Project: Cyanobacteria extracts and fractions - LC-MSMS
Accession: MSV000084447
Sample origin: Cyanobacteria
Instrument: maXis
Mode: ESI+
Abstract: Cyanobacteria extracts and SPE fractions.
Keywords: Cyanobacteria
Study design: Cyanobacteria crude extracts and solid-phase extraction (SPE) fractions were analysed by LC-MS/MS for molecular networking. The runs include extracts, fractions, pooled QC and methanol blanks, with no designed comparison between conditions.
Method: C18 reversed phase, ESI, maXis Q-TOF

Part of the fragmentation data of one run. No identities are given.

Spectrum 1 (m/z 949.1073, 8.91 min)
781.192   999
782.193   680
783.191   667
784.190   338
785.189   111
786.183   37

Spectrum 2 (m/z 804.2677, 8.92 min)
136.979   68
223.048   54
285.029   168
299.049   163
355.061   242
356.062   70
357.059   51
359.046   569
360.046   183
361.044   111
371.095   77
429.082   105
467.097   707
468.098   251
469.097   187
470.097   52
541.118   999
542.118   528
543.116   334
544.116   142
615.138   92
616.146   52

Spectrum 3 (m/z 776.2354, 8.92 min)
167.034   87
223.047   282
225.026   99
266.985   79
281.038   146
284.997   221
297.071   102
299.050   449
300.050   115
341.008   127
355.061   999
356.061   343
357.059   219
359.019   393
360.020   127
361.018   84
371.093   316
372.093   127
373.086   76
429.083   230
430.081   104
445.114   87

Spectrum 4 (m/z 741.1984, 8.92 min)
147.042   125
149.022   298
167.034   299
221.068   133
225.026   210
239.079   279
281.038   405
282.040   98
284.996   108
299.050   999
300.050   248
301.046   154
341.007   187
344.967   169
355.061   231
356.062   70
359.019   487
360.020   166
361.018   94
415.030   270
416.030   123
429.082   93

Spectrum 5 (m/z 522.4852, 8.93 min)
184.869   237
190.880   174
217.067   82
223.050   102
225.026   85
266.234   355
267.241   113
270.263   177
280.247   225
282.043   86
282.266   999
283.268   281
298.262   245
299.047   231
300.279   808
301.044   180
301.279   293
359.016   91
361.020   79
519.251   97
520.266   85
522.484   668

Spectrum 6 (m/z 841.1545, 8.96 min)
200.934   19
216.907   20
223.048   16
284.801   33
339.183   19
342.760   40
346.983   18
352.789   15
355.057   34
356.064   32
467.096   20
475.003   28
477.999   18
541.106   16
781.192   344
782.191   254
783.189   215
784.188   137
785.187   50
786.177   22
788.672   16
841.161   999

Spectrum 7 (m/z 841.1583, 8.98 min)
80.917   34
82.915   29
184.870   42
190.881   29
226.936   32
239.077   44
284.803   60
299.051   68
310.926   33
343.213   43
357.060   50
416.024   37
417.032   38
418.981   38
475.309   31
702.065   39
781.190   425
782.195   367
783.184   280
784.184   95
785.188   113
841.158   999

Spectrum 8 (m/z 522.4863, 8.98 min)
80.917   89
95.057   102
184.869   114
190.884   403
223.045   153
225.030   194
226.935   85
252.862   188
266.235   386
267.237   104
268.250   179
270.265   144
280.253   208
281.257   97
282.266   999
283.267   204
284.800   109
298.262   355
299.048   346
300.278   783
301.283   284
522.482   421

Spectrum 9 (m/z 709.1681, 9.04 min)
200.938   13
223.045   34
224.048   15
225.046   16
266.984   15
284.807   15
286.995   18
299.051   20
300.047   20
301.047   18
343.011   18
355.062   62
356.061   32
357.060   53
358.061   13
360.023   15
361.013   25
373.097   12
495.274   13
607.390   21
707.170   98
709.167   999

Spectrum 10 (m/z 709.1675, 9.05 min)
184.867   43
191.884   20
200.935   29
207.016   31
216.905   25
223.047   44
224.047   20
284.800   36
284.996   31
299.065   21
355.061   22
356.064   66
357.058   83
358.053   26
429.086   20
607.391   24
608.382   22
663.469   20
706.495   23
707.171   320
707.479   38
709.167   999

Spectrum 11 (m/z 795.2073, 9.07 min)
158.941   27
167.033   16
190.884   24
225.022   18
226.935   25
284.803   17
284.996   20
299.046   17
301.049   25
342.762   18
352.796   21
356.061   22
357.054   26
360.021   17
361.016   23
369.079   24
370.076   28
371.079   38
372.082   20
373.032   16
373.086   16
795.207   999

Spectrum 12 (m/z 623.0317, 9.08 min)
289.931   72
290.916   40
331.944   120
351.952   62
393.963   171
395.958   38
413.971   131
415.968   111
455.983   139
457.979   46
475.989   173
477.985   284
540.004   822
541.008   102
558.015   253
623.032   999

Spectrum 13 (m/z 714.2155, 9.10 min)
90.949   111
184.869   104
216.906   97
223.046   340
225.040   103
226.936   87
280.252   84
281.040   178
284.802   181
284.995   147
299.051   342
300.055   103
355.062   999
356.063   397
357.057   200
359.014   133
371.094   232
381.284   95
429.082   171
711.169   174
712.160   115
712.575   91

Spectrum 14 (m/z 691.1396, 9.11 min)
190.883   7
223.047   30
224.047   13
225.027   18
226.026   9
227.027   6
281.038   9
283.036   8
285.000   9
299.051   26
300.050   15
301.049   22
355.060   25
356.061   18
357.058   44
358.060   9
361.018   9
373.088   6
431.083   7
691.139   999

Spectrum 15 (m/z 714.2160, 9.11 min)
158.940   146
184.867   86
216.903   89
223.046   418
224.053   81
225.026   93
284.999   164
297.071   193
299.049   445
355.061   999
356.062   448
357.059   257
359.019   160
371.090   445
372.096   138
373.085   162
429.084   202
430.086   203
431.072   84
711.177   303
712.178   116
712.567   105

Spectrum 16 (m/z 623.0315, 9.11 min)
125.966   43
289.932   55
331.944   74
351.951   71
393.964   133
413.970   91
415.964   122
455.983   146
457.975   43
475.991   152
477.986   328
540.004   772
541.006   94
558.015   262
623.032   999

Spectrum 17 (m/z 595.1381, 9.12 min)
73.015   262
91.030   84
147.043   375
149.023   999
150.025   81
167.035   603
168.035   90
221.068   102
239.082   112
281.038   101
299.047   172
309.315   115
310.299   660
311.304   130
327.330   165
359.020   89
400.976   157
402.968   83
418.990   326
419.986   137
458.972   75
475.002   93

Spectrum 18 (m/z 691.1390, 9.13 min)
223.048   37
224.048   12
225.030   16
225.043   17
226.030   7
227.025   9
281.038   12
282.040   10
283.036   9
284.998   12
286.996   8
299.049   34
300.050   23
301.047   24
355.061   31
356.061   18
357.060   39
358.060   16
361.016   8
373.093   7
431.080   9
691.139   999

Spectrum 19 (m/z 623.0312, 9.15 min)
331.944   71
351.953   46
355.060   39
393.965   157
413.970   101
415.966   83
455.983   146
457.978   46
475.989   185
477.984   288
540.004   738
541.007   98
558.017   203
623.032   999

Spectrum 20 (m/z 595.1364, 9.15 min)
73.015   83
90.946   38
147.044   134
149.022   272
150.025   41
158.942   32
167.034   190
184.869   47
239.080   32
299.053   57
309.315   172
310.299   999
311.302   202
327.327   214
338.328   31
359.022   32
400.979   54
418.987   92
420.989   29
474.998   54
476.004   34
593.601   41

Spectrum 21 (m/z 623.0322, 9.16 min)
269.926   36
289.932   53
290.914   37
311.934   38
331.942   99
351.953   90
353.945   55
373.957   44
393.963   165
395.960   55
413.971   127
415.966   119
455.984   211
457.982   74
475.991   186
477.986   289
478.982   37
540.004   865
541.009   75
558.015   257
559.014   36
623.033   999

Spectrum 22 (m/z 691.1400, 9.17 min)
158.941   16
184.865   15
190.882   122
191.883   21
216.903   30
223.050   31
224.048   19
225.025   25
225.043   25
226.934   15
284.797   30
299.049   22
301.045   35
302.048   15
302.813   16
352.789   18
355.064   48
355.180   15
357.060   45
385.733   15
689.525   14
691.139   999

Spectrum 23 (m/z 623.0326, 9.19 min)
289.931   49
329.949   42
331.945   104
351.952   74
353.945   44
393.964   202
413.969   112
415.965   110
416.955   39
455.984   153
457.978   47
475.990   207
477.985   355
478.982   40
540.003   965
541.007   67
558.016   273
623.032   999

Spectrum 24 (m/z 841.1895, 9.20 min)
149.023   222
167.035   146
223.047   274
224.053   158
226.936   186
281.034   173
284.996   212
299.049   339
300.051   169
301.052   255
339.181   250
341.002   174
355.059   999
356.061   822
357.059   787
359.029   147
360.019   168
361.018   330
371.091   233
429.087   270
430.085   184
782.199   179

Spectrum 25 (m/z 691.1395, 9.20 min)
158.942   48
184.871   31
190.883   187
208.893   79
216.907   49
226.933   84
284.803   35
299.045   36
300.279   50
301.051   36
302.808   37
356.064   42
357.065   35
357.134   35
359.013   28
431.082   36
689.502   40
691.138   999

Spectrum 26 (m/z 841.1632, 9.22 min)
158.944   10
167.035   21
223.048   12
284.801   11
299.050   29
300.059   14
301.049   10
341.017   10
355.062   44
356.061   22
357.063   15
358.050   12
359.020   24
360.019   12
361.018   10
373.084   11
416.030   12
419.998   12
477.999   10
565.070   11
781.190   11
841.161   999

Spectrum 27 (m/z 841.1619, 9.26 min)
73.015   9
149.024   8
167.033   5
223.047   11
224.050   11
239.080   7
299.049   11
300.046   9
301.052   8
339.182   8
355.064   13
356.065   13
357.058   7
361.011   7
419.989   10
420.983   6
477.001   9
564.082   6
565.069   10
615.579   6
781.199   11
841.160   999

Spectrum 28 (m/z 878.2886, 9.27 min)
211.002   36
299.051   59
355.061   159
356.059   68
359.048   347
360.049   119
361.048   59
371.092   58
429.082   35
433.070   329
434.070   124
435.069   67
467.098   364
468.099   174
469.096   105
541.118   999
542.119   498
543.117   336
544.116   112
615.141   133
616.141   67
617.137   45

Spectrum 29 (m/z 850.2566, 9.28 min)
223.047   205
225.027   66
281.039   106
284.997   141
297.071   82
299.050   309
300.051   79
341.008   108
355.061   999
356.061   350
357.059   188
359.020   280
360.021   98
361.018   59
371.093   372
372.093   140
373.087   77
429.083   242
430.083   110
431.082   64
445.115   114
446.116   49

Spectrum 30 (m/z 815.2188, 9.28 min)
147.044   73
149.022   195
167.035   176
221.068   185
225.026   159
239.080   388
240.080   84
266.986   78
281.038   207
282.039   71
284.997   250
299.050   585
300.051   157
301.048   81
341.008   104
344.967   75
355.061   999
356.062   360
357.059   195
359.020   280
360.021   79
415.030   177

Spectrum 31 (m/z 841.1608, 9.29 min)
149.022   5
223.048   8
225.030   7
299.052   7
355.058   11
356.065   11
357.060   6
417.029   5
420.986   6
475.005   5
476.995   9
477.999   7
565.067   9
841.160   999

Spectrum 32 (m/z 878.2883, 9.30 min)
239.080   56
299.050   108
355.061   272
356.061   113
357.059   80
359.048   332
360.046   84
361.045   54
371.092   78
429.084   62
433.069   319
434.071   104
435.069   64
467.098   374
468.099   147
469.095   103
541.119   999
542.120   474
543.117   320
544.117   105
615.141   112
616.140   64

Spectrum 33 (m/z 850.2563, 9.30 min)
223.047   206
225.028   59
266.986   57
281.039   123
284.997   150
297.071   87
299.050   279
300.051   78
341.009   119
355.061   999
356.062   344
357.059   189
359.020   287
360.020   85
361.018   53
371.093   378
372.094   133
373.088   84
429.083   244
430.084   105
431.082   60
445.115   115

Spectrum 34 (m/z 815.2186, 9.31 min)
147.043   73
149.022   165
167.035   145
221.068   184
225.027   155
239.080   348
240.081   82
281.039   215
284.998   209
299.050   560
300.051   142
301.049   78
341.008   89
344.967   75
355.061   999
356.062   354
357.060   183
359.020   234
360.021   74
415.030   160
416.031   68
429.084   72

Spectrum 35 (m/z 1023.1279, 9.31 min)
855.212   999
856.213   780
857.211   636
858.210   303
859.211   115
860.210   36

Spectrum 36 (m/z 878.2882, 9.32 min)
239.079   72
284.998   53
299.051   120
355.061   298
356.062   150
357.059   89
359.047   329
360.049   80
371.093   77
429.084   73
433.070   306
434.071   113
435.069   80
467.097   373
468.099   164
469.096   106
541.119   999
542.120   500
543.118   355
544.117   112
615.138   112
616.143   73

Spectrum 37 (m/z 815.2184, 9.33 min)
147.043   84
149.022   175
167.035   169
221.068   197
225.026   179
239.080   407
240.080   87
266.986   77
281.038   206
284.997   243
299.050   621
300.050   155
301.048   77
341.009   88
344.968   82
355.061   999
356.062   352
357.060   174
359.020   249
360.019   71
415.030   169
418.989   71

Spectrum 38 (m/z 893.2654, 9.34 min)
149.022   100
167.035   105
221.067   67
223.047   186
225.027   71
239.079   111
281.038   91
284.997   143
299.050   347
341.008   97
355.061   999
356.062   275
357.059   225
358.059   72
359.019   272
360.020   80
371.095   254
372.096   73
415.030   68
429.083   197
430.083   99
445.116   97

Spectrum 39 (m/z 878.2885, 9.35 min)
136.976   44
211.002   50
299.050   56
355.061   140
356.061   49
359.048   261
360.049   79
361.045   54
371.092   47
433.070   281
434.071   116
435.069   70
467.097   353
468.099   175
469.094   91
541.119   999
542.121   452
543.117   354
544.120   96
615.137   100
616.139   48
617.137   52

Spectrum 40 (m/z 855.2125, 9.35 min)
223.047   52
224.048   26
281.039   31
284.997   43
299.050   90
300.050   44
301.049   41
341.008   28
355.062   206
356.062   156
357.059   153
358.060   45
359.021   77
360.021   45
361.019   46
371.093   66
372.095   45
373.089   50
429.083   40
430.084   38
431.081   45
855.212   999

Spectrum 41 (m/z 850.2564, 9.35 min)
223.047   216
225.027   79
281.038   102
284.997   171
297.070   77
299.050   326
300.051   85
341.009   100
355.061   999
356.062   379
357.059   197
359.020   310
360.020   108
361.017   52
371.093   366
372.094   110
373.087   80
415.030   57
429.083   253
430.084   108
431.080   62
445.115   112

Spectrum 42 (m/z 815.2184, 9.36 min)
147.042   97
149.021   232
167.033   149
221.068   269
225.027   170
239.079   400
240.080   112
281.038   263
284.997   289
299.050   559
300.050   195
301.047   122
341.008   120
344.968   79
355.060   999
356.061   355
357.058   227
359.022   268
360.018   102
415.028   171
416.030   78
418.988   125

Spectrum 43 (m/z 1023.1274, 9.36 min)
855.211   999
856.211   827
857.210   581
858.211   297
859.203   122
860.205   43

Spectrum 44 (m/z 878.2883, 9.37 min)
285.026   47
299.050   62
355.062   143
356.062   44
359.048   276
360.049   80
361.049   51
371.095   52
429.085   53
433.070   320
434.071   105
435.067   56
467.097   403
468.097   144
469.099   90
541.118   999
542.119   460
543.118   331
544.117   133
615.140   115
616.144   61
617.140   54

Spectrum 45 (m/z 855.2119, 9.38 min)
223.048   47
225.042   20
281.039   25
284.997   34
299.051   67
300.051   43
301.047   38
342.008   19
355.061   184
356.061   128
357.059   143
358.060   52
359.020   56
360.021   47
361.018   45
371.092   54
372.094   36
373.091   52
429.084   35
430.084   30
431.080   44
855.212   999

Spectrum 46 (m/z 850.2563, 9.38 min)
223.047   200
224.048   53
225.027   68
281.038   100
284.997   150
297.071   70
299.051   331
300.051   93
341.008   105
355.061   999
356.061   368
357.059   200
359.021   288
360.020   90
361.017   67
371.093   338
372.094   130
373.084   68
429.082   246
430.083   97
431.083   60
445.114   106

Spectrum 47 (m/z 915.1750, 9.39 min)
80.919   20
299.052   26
355.062   69
356.068   34
359.015   24
415.032   31
416.025   24
430.091   19
490.056   19
541.115   24
565.072   32
855.211   913
856.212   654
857.212   669
858.209   306
859.207   194
860.210   75
861.208   24
915.178   999

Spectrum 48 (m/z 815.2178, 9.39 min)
147.043   109
149.024   193
167.034   208
221.067   125
225.026   177
239.079   319
240.080   79
266.981   74
281.038   247
284.995   180
299.050   528
300.049   94
301.046   90
355.060   999
356.062   381
357.061   139
359.019   248
400.976   89
415.031   271
416.032   79
429.085   73
430.085   86

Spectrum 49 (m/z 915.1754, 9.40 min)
80.917   24
158.941   35
226.939   25
352.794   20
355.067   20
372.092   22
541.114   33
855.128   20
855.213   999
856.213   741
857.210   601
858.210   353
859.204   176
860.198   119
915.179   830

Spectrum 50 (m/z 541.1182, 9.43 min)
80.917   8
147.043   11
149.023   17
150.024   13
151.017   9
167.035   24
169.035   8
184.869   11
281.038   16
282.041   13
283.034   13
284.029   8
299.051   43
300.052   37
301.047   60
302.048   11
346.968   15
361.020   15
416.026   8
417.032   23
418.033   13
541.119   999

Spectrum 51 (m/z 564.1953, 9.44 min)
80.918   90
90.947   349
132.972   65
158.942   330
190.886   67
200.934   102
226.931   135
229.027   53
231.044   53
244.827   61
282.266   999
283.273   161
309.315   94
310.303   384
327.328   143
504.508   68
520.508   454
561.135   108
561.364   62
561.536   55
562.133   90
562.370   56

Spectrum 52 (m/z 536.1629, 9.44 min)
147.042   154
149.022   292
150.022   60
167.035   317
221.068   60
223.047   65
225.027   92
239.079   112
281.038   367
282.040   112
282.269   61
283.034   54
299.050   999
300.051   337
301.047   147
326.957   71
341.005   53
344.967   221
345.968   83
359.019   125
415.030   171
416.031   99

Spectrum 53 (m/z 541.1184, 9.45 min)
149.021   22
151.020   14
158.942   7
167.036   14
168.035   8
169.034   9
225.026   7
241.076   8
281.038   17
282.041   15
283.037   33
284.036   10
299.052   27
300.051   37
301.049   74
302.050   20
328.949   11
346.963   9
347.965   8
361.017   8
417.024   12
541.118   999

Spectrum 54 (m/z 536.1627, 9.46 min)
147.043   125
149.022   309
150.022   40
167.034   279
221.065   54
223.046   72
225.027   91
239.079   123
281.039   358
282.040   111
282.267   68
283.030   73
297.069   35
299.050   999
300.050   275
301.048   119
326.955   59
341.009   51
344.967   205
359.017   117
415.028   187
416.032   99

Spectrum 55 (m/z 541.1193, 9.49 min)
73.014   23
90.947   23
147.044   27
147.973   22
149.044   31
150.975   24
158.942   69
167.033   25
170.006   32
184.870   70
184.962   24
200.933   54
204.034   25
256.243   23
281.283   46
282.266   80
283.268   84
288.982   26
301.049   35
311.286   36
499.277   39
541.119   999

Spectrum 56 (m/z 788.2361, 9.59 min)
149.023   88
216.907   95
223.048   240
225.029   122
266.984   103
281.040   140
284.997   154
297.071   122
299.048   303
300.053   99
355.061   999
356.062   341
357.061   236
359.019   120
371.094   655
372.093   273
373.078   94
429.083   204
430.085   93
785.191   118
786.195   114
788.235   307

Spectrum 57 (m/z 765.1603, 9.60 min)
223.047   70
224.047   32
225.031   30
226.025   21
281.039   32
283.036   18
284.997   27
286.996   15
297.072   13
299.052   70
300.050   35
301.049   44
355.061   80
356.063   65
357.059   94
358.060   30
371.093   26
372.093   27
373.090   41
430.083   13
431.081   22
765.160   999

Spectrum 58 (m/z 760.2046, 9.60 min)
223.047   532
224.048   119
225.027   207
266.985   60
281.039   203
282.039   70
284.998   200
285.998   57
297.070   172
299.050   564
300.051   160
301.051   100
341.009   48
355.061   999
356.063   325
357.061   202
359.020   168
371.093   300
372.093   89
373.084   86
429.083   172
430.081   79

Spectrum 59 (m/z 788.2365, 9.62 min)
223.048   284
224.045   75
225.031   163
226.939   84
266.988   80
284.997   219
297.072   85
299.050   446
300.052   151
355.062   999
356.060   337
357.060   188
358.057   79
359.022   153
360.021   84
371.093   490
372.094   196
373.089   145
429.081   243
430.083   134
431.082   121
788.232   182

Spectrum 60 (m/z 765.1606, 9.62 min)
223.046   68
224.048   25
225.039   42
226.934   27
227.023   19
281.038   18
283.034   18
286.993   20
299.050   58
300.052   41
301.048   50
355.062   91
356.063   72
357.058   83
358.057   22
359.019   17
371.093   22
372.094   20
429.084   18
430.083   22
431.080   26
765.160   999

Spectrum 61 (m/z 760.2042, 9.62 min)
223.047   523
224.048   131
225.028   157
266.986   83
281.039   193
282.036   58
284.997   271
285.996   72
297.071   155
299.050   545
300.053   148
301.049   103
341.008   62
355.061   999
356.062   390
357.060   194
359.020   179
371.093   313
372.094   105
373.084   69
429.083   178
430.082   65

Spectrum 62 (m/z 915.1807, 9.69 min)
158.941   14
200.937   8
225.029   10
226.935   27
243.929   11
306.881   11
341.012   12
355.060   13
356.064   27
357.055   14
418.028   9
419.994   10
475.996   8
476.936   8
477.005   17
489.045   9
554.961   8
639.101   8
782.192   10
856.210   9
857.223   8
915.180   999

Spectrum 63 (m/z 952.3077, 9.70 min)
211.003   49
355.058   137
359.048   92
360.048   51
371.093   50
429.082   47
433.069   423
434.070   146
435.069   143
467.100   373
468.099   143
469.099   78
507.091   165
508.089   43
509.088   57
541.119   999
542.122   535
543.117   411
544.117   137
615.139   291
616.140   132
617.140   98
